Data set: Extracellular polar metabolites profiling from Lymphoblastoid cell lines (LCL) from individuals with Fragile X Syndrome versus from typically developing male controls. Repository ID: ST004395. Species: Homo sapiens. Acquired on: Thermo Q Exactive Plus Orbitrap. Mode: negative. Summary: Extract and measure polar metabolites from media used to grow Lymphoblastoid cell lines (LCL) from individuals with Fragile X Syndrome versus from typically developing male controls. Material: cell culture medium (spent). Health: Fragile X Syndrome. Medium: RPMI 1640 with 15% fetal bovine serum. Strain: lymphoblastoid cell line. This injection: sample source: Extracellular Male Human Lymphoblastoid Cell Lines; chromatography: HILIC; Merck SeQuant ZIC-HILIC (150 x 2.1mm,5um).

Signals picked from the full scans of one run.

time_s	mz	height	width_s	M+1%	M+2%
460	328.062	1.0e5	7	11	-
460	234.797	9.7e4	5	-	-
460	191.858	9.5e4	6	-	-
460	236.804	9.3e4	7	-	-
460	118.898	8.8e4	6	-	-
460	239.077	7.8e4	20	-	-
460	152.871	7.4e4	6	-	-
460	148.859	6.8e4	14	-	-
460	308.951	6.7e4	14	-	-
460	201.801	6.5e4	7	-	-
460	295.026	6.1e4	4	-	-
460	144.991	6.1e4	9	-	-
460	137.023	5.3e4	23	-	-
460	297.244	5.0e4	70	-	-
460	263.089	4.8e4	6	-	-
460	244.985	4.8e4	4	-	-
460	230.986	4.8e4	22	-	-
461	471.955	5.4e4	6	-	-
462	137.035	2.3e5	42	-	-
462	154.868	2.2e5	9	-	-
462	230.801	1.9e5	12	-	-
462	164.046	1.7e5	10	-	-
462	228.803	1.6e5	6	-	-
462	150.030	1.1e5	16	-	-
462	134.878	8.9e4	6	-	-
462	189.861	8.9e4	10	-	-
462	165.077	8.3e4	13	-	-
462	238.796	7.3e4	7	-	-
462	340.912	7.3e4	4	-	-
462	134.904	7.2e4	6	-	-
462	110.043	6.3e4	13	-	-
462	134.908	6.2e4	6	-	-
462	131.070	5.6e4	13	-	-
462	339.913	4.9e4	6	-	-
462	280.985	7.6e4	47	-	-
462	342.912	6.2e4	6	-	-
463	89.026	2.2e5	10	-	-
463	157.862	2.1e5	9	-	-
463	156.865	1.1e5	12	-	-
463	172.841	9.3e4	6	-	-
463	134.901	8.9e4	7	-	-
463	158.071	8.1e4	4	-	-
463	182.046	6.7e4	10	-	-
463	176.082	6.5e4	10	-	-
463	185.046	5.9e4	10	-	-
463	247.920	5.6e4	3	-	-
463	227.069	5.1e4	4	-	-
463	158.126	5.0e4	13	-	-
465	185.111	7.9e4	29	-	-
465	144.066	7.4e4	36	-	-
465	255.822	4.7e4	6	-	-
465	257.819	4.5e4	6	-	-
465	237.871	4.3e4	22	-	-
466	187.097	1.3e5	64	-	-
466	298.070	7.1e4	10	8	32
466	306.994	6.7e4	4	-	-
466	192.911	6.3e4	26	-	-
466	293.010	6.1e4	14	-	-
466	246.922	6.1e4	7	-	-
466	238.870	5.8e4	7	-	-
466	143.915	4.9e4	19	-	-
466	97.057	4.9e4	6	-	-
466	248.919	4.9e4	6	-	-
466	156.066	4.6e4	16	-	-
468	90.932	2.5e5	36	-	-
468	218.033	1.8e5	22	23	-
468	213.186	6.7e4	32	-	-
468	272.063	5.6e4	6	-	-
468	94.037	5.5e4	23	-	-
468	161.913	4.9e4	6	-	-
468	160.892	4.3e4	9	-	-
469	180.988	1.0e5	46	-	-
469	103.039	5.4e4	16	-	-
469	397.116	6.5e4	11	16	-
470	114.933	3.0e5	9	-	-
470	146.965	1.5e5	20	-	-
470	135.970	8.9e4	30	-	-
470	203.103	6.4e4	9	-	-
470	176.009	6.2e4	12	-	-
470	170.045	5.6e4	7	-	-
470	233.992	5.1e4	7	-	-
470	231.006	4.8e4	13	-	-
470	277.074	4.6e4	27	-	-
470	258.982	4.4e4	22	-	-
471	302.073	1.1e5	10	-	-
472	368.124	2.4e5	11	-	-
472	259.091	1.8e5	9	9	-
472	74.992	1.5e5	33	-	-
472	203.028	8.8e4	12	-	-
472	200.053	7.9e4	9	-	-
472	91.930	7.6e4	12	-	-
472	72.008	7.4e4	20	-	-
472	147.040	7.3e4	10	-	-
472	184.960	7.2e4	19	-	-
472	260.980	5.1e4	14	-	-
472	193.072	4.6e4	9	-	-
472	359.120	8.7e4	23	-	-
473	123.044	5.3e4	13	-	-
473	135.944	4.9e4	12	-	-
473	155.975	4.8e4	9	-	-
473	200.041	4.6e4	9	-	-
473	534.554	4.4e4	4	-	-
473	140.071	4.3e4	6	-	-
475	118.926	2.0e5	30	-	-
475	427.126	1.1e5	14	26	-
475	306.100	1.1e5	11	-	-
475	162.892	6.9e4	26	-	-
475	150.055	6.6e4	13	-	-
475	109.076	4.7e4	14	-	-
475	271.091	1.1e5	10	23	-
476	74.023	3.3e5	21	-	-
476	129.018	1.5e5	34	-	-
476	194.049	1.3e5	13	-	-
476	212.053	1.2e5	17	-	-
476	170.996	8.5e4	26	-	-
476	126.055	6.8e4	23	-	-
476	141.016	5.9e4	23	-	-
476	159.893	4.8e4	9	-	-
476	356.959	4.3e4	27	-	-
478	487.000	1.8e5	22	-	-
478	353.090	1.6e5	11	13	-
478	139.983	1.2e5	16	-	-
478	150.030	1.2e5	13	-	-
478	239.140	1.2e5	59	9	-
478	205.072	1.1e5	16	-	-
478	174.078	1.0e5	16	-	-
478	200.057	8.7e4	14	-	-
478	176.082	8.2e4	7	-	-
478	162.030	7.7e4	13	-	-
478	149.035	7.1e4	10	-	-
478	352.093	4.8e4	16	-	-
478	230.013	4.6e4	10	-	-
479	150.066	3.4e5	22	-	-
479	108.019	3.1e5	16	-	-
479	194.045	2.4e5	13	-	-
479	190.073	1.8e5	17	-	-
479	108.055	1.4e5	26	-	-
479	177.040	1.2e5	30	-	-
479	160.062	1.2e5	16	-	-
479	201.077	1.2e5	22	-	-
479	120.019	1.1e5	16	-	-
479	196.062	1.1e5	14	-	-
479	151.050	1.1e5	23	-	-
479	174.066	9.5e4	31	-	-
479	139.050	9.1e4	26	-	-
479	204.088	9.1e4	13	-	-
479	119.060	9.1e4	26	-	-
479	217.119	8.8e4	11	-	-
479	282.034	8.5e4	17	-	-
479	110.043	8.4e4	43	-	-
479	193.072	8.4e4	11	-	-
479	156.056	8.3e4	16	-	-
479	158.035	7.8e4	10	-	-
479	172.957	7.7e4	26	-	-
479	224.053	5.4e4	11	-	-
479	139.014	5.1e4	7	-	-
479	106.065	5.0e4	10	-	-
479	144.019	4.4e4	7	-	-
479	220.083	4.3e4	10	-	-
479	283.091	1.3e5	9	-	-
481	82.953	1.0e5	29	-	-
481	463.094	7.4e4	19	-	-
481	203.057	6.1e4	9	-	-
481	158.071	5.8e4	13	-	-
481	126.030	4.7e4	13	-	-
482	220.101	2.1e5	27	19	-
482	138.066	1.8e5	21	-	-
482	317.025	1.4e5	13	9	-
482	151.983	1.4e5	19	-	-
482	484.000	1.2e5	23	-	-
482	85.998	1.1e5	23	-	-
482	365.090	8.9e4	17	-	-
482	169.051	6.7e4	16	-	-
482	217.037	5.0e4	7	-	-
483	119.034	3.8e5	32	-	-
483	162.076	2.0e5	13	-	-
483	99.007	1.7e5	33	-	-
483	283.102	1.7e5	10	-	-
483	481.001	1.2e5	21	-	-
483	164.082	8.9e4	13	-	-
483	229.988	7.9e4	18	-	-
483	801.834	6.4e4	9	-	-
483	72.016	6.2e4	14	-	-
483	229.976	5.4e4	10	-	-
483	217.083	4.8e4	10	-	-
483	217.072	4.8e4	6	-	-
483	139.003	4.4e4	10	-	-
484	401.076	5.7e4	17	-	-
485	211.082	4.1e5	11	-	-
485	283.030	2.4e5	23	-	-
485	283.114	1.5e5	8	-	-
485	261.979	1.5e5	23	-	-
485	398.135	1.2e5	13	-	-
485	334.126	9.5e4	9	-	-
485	228.990	9.2e4	19	-	-
485	489.002	8.7e4	23	-	-
485	265.148	8.5e4	35	-	-
485	226.073	8.4e4	5	-	-
485	182.046	8.3e4	11	-	-
485	199.062	8.0e4	31	-	-
485	212.065	7.7e4	6	-	-
485	110.071	7.3e4	18	-	-
485	142.040	6.1e4	6	-	-
485	307.084	5.6e4	24	-	-
485	266.116	5.0e4	9	-	-
485	153.016	4.7e4	6	-	-
485	380.137	4.4e4	20	-	-
485	387.153	4.3e4	16	-	-
485	237.124	3.3e5	53	-	-
485	239.115	5.0e4	11	-	-
485	387.165	4.8e4	10	-	-
486	399.131	3.4e5	13	21	-
486	546.173	2.0e5	16	-	-
486	318.096	1.9e5	12	-	-
486	95.013	1.8e5	27	-	-
486	227.992	1.7e5	20	-	-
486	424.032	1.2e5	14	25	-
486	484.999	1.2e5	24	-	-
486	169.097	1.2e5	34	-	-
486	298.102	1.2e5	5	-	-
486	486.000	1.1e5	22	-	-
486	197.021	1.0e5	11	-	-
486	269.088	8.1e4	3	-	-
486	242.080	8.1e4	12	-	-
486	128.071	7.4e4	40	-	-
486	482.999	7.4e4	22	-	-
486	247.059	7.2e4	10	-	-
486	417.188	6.9e4	21	-	-
486	78.958	6.4e4	17	-	-
486	185.118	6.4e4	32	-	-
486	138.018	5.3e4	11	-	-
486	341.040	4.7e4	10	-	-
486	268.104	4.4e4	10	-	-
488	125.023	3.2e5	31	-	-
488	97.028	1.5e5	34	-	-
488	256.095	1.1e5	14	-	-
488	141.018	1.1e5	26	-	-
488	219.175	5.6e4	34	-	-
488	227.064	4.4e4	4	-	-
488	238.127	5.2e4	31	-	-
489	155.065	2.4e5	28	-	-
489	83.012	1.8e5	30	-	-
489	339.200	1.5e5	33	-	-
489	111.008	1.3e5	34	-	-
489	159.029	1.3e5	29	-	-
489	176.038	1.1e5	17	-	-
489	335.095	1.0e5	12	14	-
489	367.081	9.8e4	18	-	-
489	357.152	9.5e4	10	-	-
489	184.960	7.0e4	40	-	-
489	90.922	6.9e4	33	-	-
489	466.165	6.8e4	6	-	-
489	402.165	6.2e4	10	-	-
489	205.052	5.8e4	23	-	-
489	117.055	5.4e4	13	-	-
489	281.027	4.7e4	7	-	-
489	385.116	6.1e4	21	-	-
491	196.054	3.9e5	16	-	-
491	121.028	3.3e5	117	-	-
491	72.992	1.5e5	33	-	-
491	445.083	1.3e5	17	18	-
491	143.915	4.7e4	6	-	-
491	385.092	4.3e4	10	-	-
491	304.978	1.3e5	30	12	-
491	322.113	9.0e4	10	-	-
492	165.018	2.4e5	17	-	-
492	276.987	1.9e5	29	-	-
492	300.120	1.4e5	13	-	-
492	361.007	1.3e5	30	-	-
492	300.040	1.2e5	34	-	-
492	154.086	9.5e4	72	-	-
492	123.008	7.0e4	26	-	-
492	239.064	6.9e4	10	-	-
492	115.002	6.8e4	13	-	-
492	96.984	6.3e4	30	-	-
492	204.088	6.3e4	6	-	-
492	192.066	5.4e4	10	-	-
492	403.102	4.5e4	11	-	-
492	554.159	6.9e4	10	-	-
492	535.157	4.3e4	13	29	-
493	113.034	4.1e5	6	-	-
493	107.024	3.8e5	7	-	-
493	128.053	3.8e5	7	-	-
493	82.040	3.7e5	6	-	-
493	110.035	3.5e5	7	-	-
493	74.023	2.3e5	9	-	-
493	94.003	2.3e5	6	-	-
493	110.023	1.9e5	57	-	-
493	291.131	1.9e5	16	-	-
493	164.046	1.7e5	27	-	-
493	134.071	1.7e5	9	-	-
493	158.046	1.7e5	7	-	-
493	138.030	1.4e5	7	-	-
493	124.039	1.4e5	37	-	-
493	200.093	1.3e5	30	-	-
493	135.066	1.2e5	4	-	-
493	242.960	1.2e5	16	-	-
493	166.061	9.9e4	6	-	-
493	211.073	9.7e4	7	-	-
493	176.046	8.1e4	6	-	-
493	93.044	8.0e4	20	-	-
493	176.071	8.0e4	36	-	-
493	156.056	7.5e4	6	-	-
493	170.046	7.5e4	11	-	-
493	125.005	7.2e4	9	-	-
493	168.040	7.0e4	17	-	-
493	94.037	6.4e4	10	-	-
493	230.068	6.1e4	6	-	-
493	118.932	5.9e4	10	-	-
493	123.044	5.8e4	94	-	-
493	294.111	4.7e4	6	-	-
493	238.084	4.3e4	7	-	-
494	481.165	2.3e5	17	-	-
495	382.104	2.9e5	10	-	-
495	79.956	2.6e5	16	-	-
495	145.004	1.8e5	9	-	-
495	145.078	1.6e5	7	-	-
495	555.155	1.3e5	12	-	-
495	94.028	1.3e5	47	-	-
495	197.054	9.3e4	11	-	-
495	227.104	9.2e4	14	-	-
495	627.221	8.8e4	17	-	-
495	128.047	8.6e4	6	-	-
495	327.130	8.5e4	11	-	-
495	293.062	5.8e4	13	-	-
495	265.020	5.1e4	20	-	-
495	88.003	5.0e4	10	-	-
495	340.203	4.5e4	9	-	-
495	323.079	6.1e4	31	-	-
495	453.005	5.9e4	11	-	-
496	218.067	4.0e5	11	-	-
496	267.048	2.3e5	10	6	-
496	193.035	2.1e5	18	-	-
496	208.984	2.0e5	16	-	-
496	307.115	1.8e5	23	-	-
496	180.066	9.9e4	16	-	-
496	332.115	9.3e4	10	-	-
496	495.164	9.0e4	9	19	-
496	185.041	8.3e4	17	-	-
496	103.998	8.2e4	30	-	-
496	259.057	7.9e4	11	-	-
496	329.087	7.5e4	14	-	-
496	348.048	4.5e4	14	-	-
496	458.126	1.7e5	7	19	-
496	495.116	1.2e5	14	22	14
496	271.004	1.1e5	10	-	-
496	457.130	4.4e4	10	-	-
498	333.111	3.4e5	10	13	-
498	459.170	3.2e5	15	26	17
498	493.120	3.1e5	14	-	-
498	494.118	2.3e5	13	-	-
498	84.044	2.2e5	16	-	-
498	183.986	1.9e5	17	-	-
498	347.051	1.6e5	13	-	-
498	311.110	1.4e5	11	-	-
498	356.051	1.2e5	16	-	-
498	201.997	1.1e5	17	-	-
498	257.078	9.1e4	11	-	-
498	128.029	7.7e4	6	-	-
498	203.020	7.6e4	14	-	-
498	349.046	7.2e4	11	-	-
498	460.110	6.7e4	14	-	-
498	628.223	4.9e4	14	-	-
498	381.085	5.1e4	11	-	-
499	315.101	1.4e5	9	11	-
499	164.975	1.3e5	17	-	-
499	98.938	1.3e5	17	-	-
499	191.019	1.1e5	11	-	-
499	180.992	9.8e4	13	-	-
499	97.057	8.4e4	23	-	-
499	99.055	8.1e4	16	-	-
499	128.038	7.8e4	6	-	-
499	356.150	6.0e4	18	-	-
499	607.228	5.8e4	11	-	-
499	72.008	5.8e4	30	-	-
499	233.103	4.3e4	17	-	-
499	649.216	4.5e4	17	-	-
500	95.979	3.2e5	109	-	-
500	130.040	3.1e5	4	-	-
500	96.976	2.5e5	56	-	-
500	128.039	1.1e5	11	-	-
500	201.965	1.0e5	14	-	-
500	126.018	9.8e4	27	-	-
500	168.014	9.1e4	18	-	-
500	661.172	8.4e4	16	-	-
500	409.041	6.4e4	16	-	-
500	138.018	5.8e4	24	-	-
500	330.024	4.6e4	13	-	-
500	313.101	4.4e4	18	-	-
501	290.088	5.6e4	10	-	-
502	145.079	1.6e5	9	-	-
502	218.992	8.6e4	11	-	-
502	466.124	4.3e4	11	-	-
503	101.932	3.5e5	16	-	-
503	132.922	3.2e5	14	-	-
503	116.920	2.6e5	18	-	-
503	333.035	1.4e5	13	-	-
503	145.074	1.3e5	7	-	-
503	158.126	5.9e4	28	-	-
503	199.002	5.7e4	10	-	-
